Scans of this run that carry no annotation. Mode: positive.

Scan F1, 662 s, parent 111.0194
"m/z","rel. int."
"77.9968","72"
"88.0037","403"
"88.9970","131"
"97.0084","999"
"98.0136","131"
"100.0105","137"
"106.0132","560"
"109.0170","304"

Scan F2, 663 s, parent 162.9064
"m/z","rel. int."
"112.9665","66"
"122.0203","110"
"143.9522","88"
"162.9058","999"

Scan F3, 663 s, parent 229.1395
"m/z","rel. int."
"109.1016","121"
"118.9677","66"
"119.9740","51"
"126.0639","48"
"141.9772","69"
"181.9720","63"
"212.1260","36"
"229.1432","999"

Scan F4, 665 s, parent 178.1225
"m/z","rel. int."
"135.9297","73"
"173.9414","104"
"178.1205","999"

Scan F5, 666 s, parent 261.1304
"m/z","rel. int."
"80.9442","69"
"90.9782","101"
"182.8908","88"
"184.8863","82"
"193.0614","66"
"193.1095","104"
"202.0503","91"
"217.0972","69"
"261.1292","999"

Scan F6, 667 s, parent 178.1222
"m/z","rel. int."
"119.0469","301"
"120.0518","100"
"134.0148","92"
"136.0820","96"
"153.9321","65"
"161.0708","87"
"161.1059","122"
"171.9448","157"
"178.1208","999"

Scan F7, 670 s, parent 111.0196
"m/z","rel. int."
"88.0029","285"
"88.0831","90"
"97.0086","999"
"98.0060","150"
"99.0153","85"
"100.0071","65"
"106.0126","435"
"109.0190","265"

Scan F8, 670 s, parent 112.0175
"m/z","rel. int."
"88.0048","300"
"88.9954","195"
"97.0091","827"
"98.0064","659"
"98.1291","137"
"100.0116","548"
"106.0114","521"
"107.0148","128"
"109.0194","999"
"110.0141","345"

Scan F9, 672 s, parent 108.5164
"m/z","rel. int."
"107.9626","999"
"108.0394","292"
"108.0546","682"

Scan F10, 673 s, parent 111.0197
"m/z","rel. int."
"88.0024","440"
"89.0006","486"
"97.0100","834"
"100.0091","596"
"106.0142","999"
"109.0147","486"

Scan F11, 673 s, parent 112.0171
"m/z","rel. int."
"88.0038","86"
"88.9988","68"
"97.0084","999"
"98.0065","274"
"100.0126","579"
"101.0087","77"
"106.0144","438"
"107.0131","102"
"109.0209","342"

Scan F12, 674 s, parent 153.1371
"m/z","rel. int."
"112.1080","55"
"136.9233","45"
"153.1378","999"

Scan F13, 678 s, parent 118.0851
"m/z","rel. int."
"116.9716","379"
"117.1028","139"
"117.9616","105"
"117.9756","119"
"118.0860","999"

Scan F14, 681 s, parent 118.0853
"m/z","rel. int."
"76.9301","67"
"118.0859","999"

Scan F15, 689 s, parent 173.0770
"m/z","rel. int."
"127.0268","64"
"128.0341","66"
"129.0654","59"
"130.0589","97"
"151.0170","59"
"173.0782","999"

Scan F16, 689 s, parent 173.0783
"m/z","rel. int."
"130.0623","169"
"133.9319","115"
"137.9643","99"
"143.0763","132"
"154.0812","53"
"173.0790","999"

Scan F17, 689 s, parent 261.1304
"m/z","rel. int."
"135.0130","64"
"188.1012","55"
"218.1020","94"
"220.8418","47"
"234.9086","55"
"259.2884","61"
"261.1283","999"

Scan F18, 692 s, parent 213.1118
"m/z","rel. int."
"107.8617","106"
"130.0852","147"
"148.9473","106"
"149.1379","175"
"168.0739","55"
"196.1112","134"
"213.1128","999"

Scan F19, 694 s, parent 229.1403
"m/z","rel. int."
"101.0033","48"
"116.9501","64"
"119.9736","189"
"145.9530","69"
"159.9744","74"
"163.9611","43"
"184.0734","71"
"187.9834","56"
"189.1112","43"
"198.1130","64"
"209.1148","56"
"229.1396","999"

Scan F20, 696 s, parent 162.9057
"m/z","rel. int."
"117.9567","71"
"152.9464","63"
"162.9049","999"

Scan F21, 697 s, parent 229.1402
"m/z","rel. int."
"91.9801","82"
"119.9724","59"
"150.0651","66"
"181.9782","87"
"182.8968","46"
"184.8857","56"
"188.1214","51"
"189.0928","51"
"202.8988","48"
"211.1319","64"
"212.1166","33"
"227.1244","48"
"229.1414","999"

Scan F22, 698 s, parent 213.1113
"m/z","rel. int."
"80.9467","101"
"148.0493","76"
"213.1136","999"

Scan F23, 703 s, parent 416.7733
"m/z","rel. int."
"80.9470","999"
"150.0917","84"
"162.9066","75"
"183.0270","84"
"184.8910","235"
"190.9091","191"
"199.9991","98"
"226.8351","107"
"256.1345","71"
"263.9241","89"
"331.0050","93"
"382.7626","111"
"392.8627","142"
"397.2819","120"
"414.1689","80"
"414.2764","115"
"414.3685","71"
"415.2366","80"

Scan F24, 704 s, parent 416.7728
"m/z","rel. int."
"80.9464","999"
"106.0361","136"
"107.9686","121"
"110.9488","131"
"132.9786","107"
"158.9609","155"
"162.9470","141"
"184.8734","112"
"184.8887","209"
"202.8972","112"
"204.8798","155"
"209.9157","116"
"242.8445","102"
"247.8838","102"
"284.8204","155"
"300.8079","97"
"331.9140","121"
"346.7926","112"
"349.1388","131"
"369.8080","145"
"415.1063","131"
"415.2550","160"

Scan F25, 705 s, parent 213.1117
"m/z","rel. int."
"85.0867","114"
"101.0716","54"
"111.0522","60"
"145.0418","54"
"172.0040","57"
"206.9270","60"
"213.1119","999"

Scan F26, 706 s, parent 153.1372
"m/z","rel. int."
"111.0183","37"
"135.0351","54"
"153.1387","999"

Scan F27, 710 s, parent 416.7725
"m/z","rel. int."
"80.9479","999"
"82.9427","71"
"87.9778","71"
"90.9727","75"
"104.0075","68"
"182.8895","75"
"184.8899","192"
"190.9011","245"
"191.9097","96"
"198.8636","78"
"213.0083","64"
"215.9774","71"
"216.9231","64"
"248.8594","100"
"250.9979","82"
"285.8123","89"
"300.7895","124"
"301.0067","68"
"301.7992","85"
"320.7867","78"
"354.8565","82"
"375.8824","71"

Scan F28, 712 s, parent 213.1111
"m/z","rel. int."
"91.9808","185"
"144.0669","76"
"145.0459","109"
"145.0772","185"
"172.1024","81"
"186.1071","52"
"213.1113","999"

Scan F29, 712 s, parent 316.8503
"m/z","rel. int."
"80.9482","999"
"107.9672","93"
"120.9823","89"
"128.9509","97"
"153.0596","93"
"158.9586","93"
"187.9047","138"
"188.8913","110"
"198.0882","93"
"213.9236","57"
"221.9832","85"
"246.9073","73"
"258.1971","73"
"276.8640","106"
"292.9445","73"
"293.8122","114"
"315.1601","146"

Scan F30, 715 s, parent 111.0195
"m/z","rel. int."
"87.9953","154"
"97.0087","999"
"98.0095","339"
"100.0122","173"
"107.0103","413"
"109.0172","358"
"111.0171","216"

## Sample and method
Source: Mus musculus
Acquired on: Bruker impact HD (Q-TOF)
Study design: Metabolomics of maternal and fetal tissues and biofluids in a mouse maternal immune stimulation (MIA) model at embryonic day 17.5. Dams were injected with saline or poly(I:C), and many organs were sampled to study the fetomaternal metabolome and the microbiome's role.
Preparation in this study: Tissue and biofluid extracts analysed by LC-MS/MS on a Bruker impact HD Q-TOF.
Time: embryonic day 17.5
Project: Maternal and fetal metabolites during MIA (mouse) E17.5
